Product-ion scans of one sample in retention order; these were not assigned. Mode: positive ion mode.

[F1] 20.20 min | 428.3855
strong (>30%): 269.200 270.283 318.987 341.049 359.096 365.425 383.354 410.412 411.405
medium (5-30%): 110.985 128.967 185.158 203.073 207.211 208.949 220.196 225.022 251.270 273.342 275.246 287.292 297.275 305.320 309.354 316.338 343.122 346.174 353.377 368.098 369.864 370.742 382.357 385.065 396.442 398.304 412.222

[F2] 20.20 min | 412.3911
strong (>30%): 128.953 242.095 301.108 301.144 365.363
medium (5-30%): 196.166 217.148 269.725 281.723 288.125 381.988 386.678 410.654

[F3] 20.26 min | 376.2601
strong (>30%): 293.263 317.302 335.415 341.287 358.325 359.271
medium (5-30%): 95.015 105.141 110.059 115.100 122.129 123.110 152.092 165.099 177.026 190.947 194.108 204.209 205.112 209.210 223.209 224.127 234.260 253.182 258.248 278.331 281.270 289.358 291.058 292.145 313.199 316.225 325.370 331.349 346.389 348.283

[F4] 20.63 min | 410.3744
strong (>30%): 350.306
medium (5-30%): 130.086 148.097 307.262 392.327
weak (<5%): 90.116 130.951 140.142 202.238 232.935 288.310 292.918

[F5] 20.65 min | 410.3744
strong (>30%): 350.361 392.447
medium (5-30%): 352.358 369.009 393.355
weak (<5%): 130.082 137.092 148.046 209.017 220.193 266.307 282.331 291.156 326.294 351.346 354.383 365.425 366.186 375.340 394.347 402.385

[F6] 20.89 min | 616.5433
strong (>30%): 502.514 503.493 504.470
medium (5-30%): 461.480 475.441 476.478 477.517
weak (<5%): 140.101 141.115 349.323 363.338 364.268 462.512 501.543 543.607 598.414 599.409 600.649 601.631 607.832

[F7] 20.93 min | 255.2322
strong (>30%): 95.085 97.101 109.100 111.116 199.148 219.211 221.980 237.184 237.221
medium (5-30%): 223.084

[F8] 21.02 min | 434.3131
strong (>30%): 374.382 389.058 416.450 417.399
medium (5-30%): 137.112 138.164 141.069 169.000 208.223 210.989 220.214 227.126 231.127 234.161 252.281 280.250 288.358 290.265 304.262 312.092 320.287 320.894 322.303 323.035 332.844 345.247 351.144 361.233 370.998 375.437 376.355 377.377 399.426 404.259 425.667
weak (<5%): 426.674

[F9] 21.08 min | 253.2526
strong (>30%): 235.160
medium (5-30%): 81.058 83.103 95.059 97.062 111.101 121.103 123.053 137.096 139.140 151.141 175.077 183.040 193.083 195.009 207.218 211.048 217.097
weak (<5%): 67.093 69.043 71.104 124.043 129.081 135.041 141.033 149.192 157.110 160.882 169.181 179.120 181.160 189.224 194.117 197.244 221.133 236.087

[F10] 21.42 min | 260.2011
strong (>30%): 218.102 242.274 243.285
medium (5-30%): 60.010 106.008 135.084 144.964 171.122 176.147 176.864 186.187 200.108 200.916 219.957 225.164 225.787 232.188

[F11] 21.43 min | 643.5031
strong (>30%): 531.377 643.502
medium (5-30%): 445.316 489.379 557.441
weak (<5%): 190.830 193.244 377.253 378.261 410.342 458.324 475.314 501.378 514.385 569.441 571.454 586.171 613.509

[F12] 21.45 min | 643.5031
strong (>30%): 531.492
medium (5-30%): 445.482 489.519 557.652
weak (<5%): 377.363 378.353 475.467 490.577 514.534 516.699 556.559 583.469 585.453 613.733 625.559 626.685

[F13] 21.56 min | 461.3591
strong (>30%): 418.241 461.366
medium (5-30%): 92.046 93.932 140.143 170.869 176.992 319.795 417.237 443.389

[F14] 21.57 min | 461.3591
strong (>30%): 418.307 443.364
medium (5-30%): 193.159 289.193 298.187 307.240 330.401 348.373 362.989 373.362 374.355 376.306 391.268 400.258 401.402 403.305 405.197 414.916 417.277 425.268 431.217 433.359 444.471
weak (<5%): 159.004 191.162 222.091 235.095 277.239 321.257 325.216 339.153 341.151 349.337 369.005 375.141 419.247

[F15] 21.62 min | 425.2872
strong (>30%): 365.255 407.379 408.435
medium (5-30%): 209.138 231.155 243.248 281.275 296.190 303.332 323.361 341.358 349.383 351.411 367.400 369.341 380.437 381.367 389.443 406.493
weak (<5%): 191.097 197.240 199.856 245.243 247.269 261.298 284.898 315.348 321.273 324.685 327.353 348.142 356.342 366.010 379.407 395.289 409.382

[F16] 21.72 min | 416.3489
strong (>30%): 398.430 399.291
medium (5-30%): 134.059 177.109 195.108 211.161 216.189 218.247 219.197 228.268 267.181 287.313 289.191 310.363 317.144 331.241 339.368 342.233 343.242 356.438 357.326 358.295 360.372 362.230 363.445 371.343 381.238
weak (<5%): 144.167 153.005 193.896 237.141 242.250 305.159 353.269 359.266 384.468

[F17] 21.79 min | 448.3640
strong (>30%): 171.106 403.403
medium (5-30%): 371.250 402.494 432.274
weak (<5%): 171.814 183.024 184.179 221.173 231.274 237.257 248.182 289.222 290.233 294.247 299.201 321.061 328.672 329.316 346.283 348.978 388.416 389.439 390.697 392.483 406.501 412.152 413.506 414.509 418.481 421.374 431.454 440.065

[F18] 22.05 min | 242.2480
strong (>30%): 200.228 224.169
medium (5-30%): 71.090 101.999 112.079 158.028 168.099 182.037 206.169 207.243 210.262 225.254
weak (<5%): 131.993 153.138 160.135 178.228 185.188 187.126 196.202

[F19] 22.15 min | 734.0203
strong (>30%): 133.086 177.112 184.074
medium (5-30%): 102.067 113.059 117.091 124.081 131.071 185.077 221.138
weak (<5%): 90.872 97.101 107.128 111.118 146.093 199.124 281.095 281.338 304.684 313.314 417.010 539.019 570.949 616.597 726.564

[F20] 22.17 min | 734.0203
strong (>30%): 725.300
medium (5-30%): 177.069 184.079 199.228 229.778 342.066 357.292 363.942 613.109 614.069 681.326 703.723 716.647 726.292
weak (<5%): 221.229 251.750 265.234 320.344 353.305 382.920 386.232 516.118 549.674 562.056 568.638 606.449 650.326 659.226 675.741 682.169 696.864 698.603 715.989 717.451

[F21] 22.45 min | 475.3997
strong (>30%): 363.337
medium (5-30%): 321.304 364.326 403.464 460.460
weak (<5%): 209.137 322.288 419.410 457.443 458.550 461.511

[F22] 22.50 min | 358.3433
strong (>30%): 297.346 302.127 340.422
medium (5-30%): 109.090 120.026 122.981 137.133 144.052 177.200 186.178 189.178 191.141 215.135 226.940 246.101 256.141 263.223 296.333 301.334 303.103 313.304 316.253 323.124 330.400 341.214
weak (<5%): 87.014 125.134 138.070 195.142 231.148 253.181 254.221 277.282 284.345 314.388 317.299

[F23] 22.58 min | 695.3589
strong (>30%): 184.095 195.024 334.394 357.279 387.159 551.619 569.849 589.452 597.667 613.777 632.245 635.246 651.337 658.177 677.611 678.696
medium (5-30%): 221.199 371.088 388.249 411.391 417.372 453.225 522.446 524.869 525.643 531.835 535.508 549.735 566.403 594.531 595.626 610.712 614.596 641.446 645.418 674.298

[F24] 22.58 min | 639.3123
strong (>30%): 583.249
medium (5-30%): 394.090 395.092 526.185 527.187 582.246 639.312
weak (<5%): 337.024 338.028 339.029 393.087 470.121 471.124 525.181 581.244

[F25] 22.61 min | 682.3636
strong (>30%): 581.243 637.306
medium (5-30%): 525.181
weak (<5%): 393.087

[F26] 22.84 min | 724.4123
strong (>30%): 599.659 600.554 639.336 664.931 681.159 690.870 692.845 706.365 707.443 716.156
medium (5-30%): 219.266 249.301 253.099 263.175 343.270 364.346 408.353 412.112 416.484 427.857 534.612 545.639 551.691 608.846 610.226 623.254 635.620 640.172 645.677 665.607 666.294 668.369 675.381 679.892 688.133 708.489

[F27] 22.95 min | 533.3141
strong (>30%): 392.469 515.540 516.566 524.933
medium (5-30%): 225.248 229.810 267.227 303.154 318.150 323.077 375.279 377.467 383.440 385.364 387.165 391.379 405.377 416.317 420.349 421.384 432.402 433.910 446.481 447.650 451.482 453.697 456.298 470.180 473.330 475.371 485.478 487.414 488.420 489.223 509.385 524.043

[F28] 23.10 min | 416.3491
strong (>30%): 283.321 398.460 399.353
medium (5-30%): 133.085 179.115 221.787 234.167 250.237 265.129 297.196 329.220 331.217 343.293 347.353 353.252 355.791 371.194 374.272 380.406 388.436 389.983
weak (<5%): 159.130 165.191 175.099 181.183 191.201 203.133 216.099 269.093 290.110 309.359 318.352 346.067 357.695 358.309 369.129

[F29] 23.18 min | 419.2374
strong (>30%): 117.012 221.148 297.197
medium (5-30%): 193.111 219.114 401.333
weak (<5%): 115.059 121.058 167.137 181.109 296.363 298.141 323.232 341.319 345.251 363.238 400.394

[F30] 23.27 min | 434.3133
strong (>30%): 416.439 417.344
medium (5-30%): 181.132 191.113 291.213 316.296 375.339 376.384 377.422 378.321 392.239 399.406 411.415 415.383
weak (<5%): 137.151 142.161 179.187 184.186 210.941 219.168 248.313 250.094 252.273 254.156 269.732 289.341 308.306 322.915 323.917 333.221 349.306 365.136 388.206 390.348 402.728 405.206

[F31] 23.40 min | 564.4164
strong (>30%): 480.424 508.452
medium (5-30%): 546.638 547.586
weak (<5%): 424.365 462.457 490.477 502.896 504.275 505.518 509.500 519.288 555.877

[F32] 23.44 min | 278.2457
strong (>30%): 236.286 260.291 261.256
medium (5-30%): 122.925 128.997 133.094 136.064 146.145 150.062 199.053 203.143 219.815 222.258 230.196 233.287 237.012 246.192
weak (<5%): 72.075 142.084 189.053 204.122 243.089

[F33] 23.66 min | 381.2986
strong (>30%): 363.349
medium (5-30%): 113.027 126.945 151.065 269.199 277.225 291.298 307.293 321.132
weak (<5%): 109.135 138.997 163.147 169.188 171.085 173.144 179.136 195.105 227.185 235.132 237.209 239.255 251.206 259.234 265.211 271.256 281.179 287.207 293.281 296.345 317.336 322.365 325.033 336.411 337.286 350.323 364.388

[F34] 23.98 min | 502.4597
strong (>30%): 363.396 390.403
medium (5-30%): 140.065 251.250 389.391 485.493
weak (<5%): 277.189 364.384 391.462 484.520

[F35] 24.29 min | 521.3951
strong (>30%): 461.278 503.488 504.464
medium (5-30%): 173.175 195.010 209.124 215.153 223.247 247.242 255.211 263.001 269.264 283.266 294.306 305.268 327.247 339.170 349.359 351.258 377.431 405.469 414.848 436.246 459.366 460.294 462.273 463.372 465.410 475.307 476.466 478.172 479.530 486.365 498.971 512.989 513.708

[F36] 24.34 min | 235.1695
strong (>30%): 105.052 118.032 207.140 217.128
medium (5-30%): 119.031 137.080 151.148 153.095 157.153 161.042 175.168 179.094 188.836 199.079
weak (<5%): 91.099 98.987 103.028 131.002 135.084 141.042 143.111 163.019 165.098 176.137 177.077 193.222

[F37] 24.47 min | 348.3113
strong (>30%): 151.076 152.072 331.385
medium (5-30%): 85.047 89.003 97.127 107.030 123.066 133.042 134.026 165.120 167.087 178.973 190.201 217.887 231.274 234.095 236.154 248.107 249.154 261.267 262.191 263.019 288.268 290.307 302.233 302.965 318.192 330.397
weak (<5%): 111.108 130.959 162.051 181.114 276.247 295.150 312.326

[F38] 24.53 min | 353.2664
strong (>30%): 109.007 123.025 151.136 165.077 193.184 317.332 335.320
medium (5-30%): 81.035 95.031 97.043 111.148 125.050 126.993 137.058 139.112 149.080 167.022 179.112 191.181 205.189 211.241 221.268 233.214 237.194 247.207 251.263 265.318 275.266 293.300 309.326 336.221
weak (<5%): 153.125 169.104 209.143 241.181 287.313

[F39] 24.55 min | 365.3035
strong (>30%): 347.367
medium (5-30%): 123.019 165.162 207.117 223.283 253.209 291.257 307.361 309.373 323.322
weak (<5%): 89.101 95.069 109.093 111.112 134.960 137.171 139.095 157.196 177.086 179.109 187.144 189.198 191.200 195.208 229.254 233.256 235.233 243.281 245.104 249.256 265.037 287.302 293.732 305.249 319.275 357.313

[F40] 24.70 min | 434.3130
strong (>30%): 98.984 130.086
medium (5-30%): 106.980 112.079 125.000 157.826 176.142 184.074 215.196 376.260 382.771 386.849

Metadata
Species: Homo sapiens
MS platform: LTQ Orbitrap Velos
Study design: Primary human lung fibroblasts were infected with recombinant MERS coronavirus (icMERS-CoV) or mock-infected, and cells were collected over a 0 to 48 h time course for lipidomics. The design compares infected with time-matched mock cells, with five replicates per condition.
Method: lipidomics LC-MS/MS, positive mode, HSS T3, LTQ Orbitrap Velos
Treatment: mock infection (no virus)
Material: primary lung fibroblasts
Time: 0 h
Study: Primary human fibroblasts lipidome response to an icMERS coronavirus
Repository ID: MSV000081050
